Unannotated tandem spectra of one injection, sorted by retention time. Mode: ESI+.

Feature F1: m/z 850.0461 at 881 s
173.9891 ... 237
222.9626 ... 309
223.9621 ... 230
226.0641 ... 217
227.9281 ... 414
229.9301 ... 276
232.9231 ... 217
233.9065 ... 211
238.9588 ... 349
241.9636 ... 335
243.9348 ... 224
247.9280 ... 428
248.9241 ... 408
299.9239 ... 599
328.9677 ... 520
418.7589 ... 230
439.9906 ... 335
446.7877 ... 289
451.9462 ... 414
484.8547 ... 322
538.8743 ... 217
543.9656 ... 250
582.7036 ... 217
655.9427 ... 224
675.9752 ... 493
676.0225 ... 230
676.9636 ... 316
679.7844 ... 217
693.6152 ... 217
693.9659 ... 329
703.1869 ... 342
793.6015 ... 217
808.0007 ... 10000
809.0045 ... 2302
810.0573 ... 243
850.0454 ... 1974

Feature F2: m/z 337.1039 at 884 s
118.9797 ... 1205
131.9289 ... 1004
143.9969 ... 1285
148.9017 ... 1044
155.9539 ... 1326
167.0671 ... 1366
180.9945 ... 884
194.9672 ... 723
198.8818 ... 844
201.8561 ... 964
208.8605 ... 923
210.9025 ... 803
213.9532 ... 763
217.9118 ... 1285
229.0219 ... 964
237.8953 ... 1445
241.9765 ... 1366
244.9469 ... 1566
247.0584 ... 1445
253.9113 ... 844
258.8564 ... 1687
260.9236 ... 1326
270.8581 ... 1285
271.8864 ... 1205
274.9108 ... 1566
277.0092 ... 1566
293.8539 ... 1004
294.8922 ... 884
308.8767 ... 1445
310.8987 ... 1124
315.8845 ... 964
318.8835 ... 763
320.9576 ... 1124
333.7410 ... 1044
337.1048 ... 10000

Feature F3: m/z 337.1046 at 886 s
109.1008 ... 5881
170.9117 ... 3922
193.0104 ... 7451
202.8599 ... 7451
216.9755 ... 6078
218.9155 ... 6665
245.8934 ... 6468
251.9242 ... 5685
257.2525 ... 4509
258.9380 ... 5292
273.0475 ... 3529
273.0851 ... 10000
275.8854 ... 5488
277.2290 ... 4705
278.1098 ... 3332
280.9636 ... 6665
291.0200 ... 3332
291.0514 ... 6468
291.8901 ... 3725
292.8755 ... 5292
308.7827 ... 7058
325.2496 ... 3725
327.8409 ... 6078
330.0493 ... 7844
332.2243 ... 3332
334.3045 ... 4312

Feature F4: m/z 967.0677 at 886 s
140.9727 ... 631
210.9183 ... 698
228.9098 ... 797
229.9244 ... 1030
248.9247 ... 864
256.9681 ... 831
301.9222 ... 1229
319.9319 ... 964
321.9235 ... 897
360.9266 ... 930
428.9406 ... 964
451.9503 ... 1163
453.9191 ... 598
465.9622 ... 897
474.9311 ... 1063
486.6542 ... 930
507.1017 ... 631
553.7408 ... 964
565.9426 ... 1196
586.9313 ... 1096
590.8041 ... 631
619.1801 ... 864
677.9689 ... 2192
683.4227 ... 1694
762.7949 ... 864
777.7764 ... 1262
790.0050 ... 897
792.9980 ... 565
841.6783 ... 1030
917.0160 ... 1096
921.9442 ... 1594
922.0195 ... 10000
923.0048 ... 2192
924.0746 ... 1196
924.1020 ... 1362
929.5313 ... 631

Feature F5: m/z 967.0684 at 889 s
211.9284 ... 529
229.9206 ... 667
280.9219 ... 828
281.8801 ... 851
317.8587 ... 552
328.9309 ... 1035
334.8142 ... 713
339.9326 ... 804
411.9356 ... 529
416.3938 ... 483
424.6741 ... 897
427.0780 ... 713
502.6906 ... 759
543.9637 ... 828
565.9504 ... 759
610.8129 ... 598
645.8301 ... 529
668.6648 ... 942
676.0060 ... 552
677.9842 ... 1127
678.0399 ... 414
749.6402 ... 552
760.5677 ... 667
766.0872 ... 552
789.9829 ... 1840
824.7209 ... 804
853.7226 ... 506
855.6747 ... 644
883.5905 ... 437
918.1562 ... 644
922.0173 ... 10000
923.0182 ... 1978
923.3989 ... 483
924.0184 ... 391
926.0528 ... 391
941.4903 ... 575

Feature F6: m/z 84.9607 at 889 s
84.9594 ... 10000

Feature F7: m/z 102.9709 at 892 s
75.0672 ... 271
77.0163 ... 581
79.0197 ... 2429
84.9585 ... 775
85.0309 ... 271
88.0247 ... 10000
88.0553 ... 530
89.0256 ... 827
90.0212 ... 517
92.9455 ... 258
97.0132 ... 388
97.0276 ... 2764

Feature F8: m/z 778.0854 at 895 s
157.0853 ... 872
162.9660 ... 1090
165.9421 ... 654
168.9682 ... 1028
192.9472 ... 903
215.9768 ... 1152
266.9628 ... 1028
273.9361 ... 1121
278.0204 ... 1215
295.9232 ... 623
301.8576 ... 1339
306.0058 ... 779
307.3470 ... 1059
334.9629 ... 1589
349.9794 ... 1339
366.0085 ... 1059
413.7748 ... 717
429.9501 ... 934
436.8393 ... 934
462.8270 ... 748
486.8373 ... 592
508.7231 ... 841
514.9651 ... 623
535.7950 ... 1714
579.9863 ... 872
596.7914 ... 623
613.7862 ... 779
639.9088 ... 623
659.8113 ... 654
660.8209 ... 1121
663.6986 ... 966
693.9980 ... 10000
695.0200 ... 592
697.7761 ... 748
736.0370 ... 2336
750.9653 ... 997

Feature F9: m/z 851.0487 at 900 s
132.9467 ... 433
153.0071 ... 472
155.9821 ... 446
164.9567 ... 459
175.9897 ... 446
226.9590 ... 512
227.9231 ... 499
245.9395 ... 1981
246.9248 ... 866
248.9155 ... 433
266.9164 ... 433
287.2868 ... 538
299.9292 ... 1509
317.9402 ... 446
319.9252 ... 538
340.9226 ... 459
357.9577 ... 472
359.9491 ... 866
362.9339 ... 433
366.9873 ... 472
383.9473 ... 446
440.9934 ... 604
523.9711 ... 433
543.9670 ... 1155
563.9659 ... 1522
564.9641 ... 577
610.0209 ... 486
655.9752 ... 577
675.9854 ... 1037
676.9924 ... 945
688.0004 ... 538
695.9811 ... 971
733.5258 ... 577
807.9999 ... 10000
809.0037 ... 1890
851.0562 ... 551

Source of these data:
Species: Mus musculus
MS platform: maXis 4G
Preparation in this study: Plasma extracted with 100% methanol, lyophilized, resuspended in 50:50 methanol:water; undiluted and 10x dilution injected; LC-MS/MS on maXis 4G qTOF.
Sample: material: peripheral blood plasma; extract: methanol; dose: undiluted; setting: germ-free
Study: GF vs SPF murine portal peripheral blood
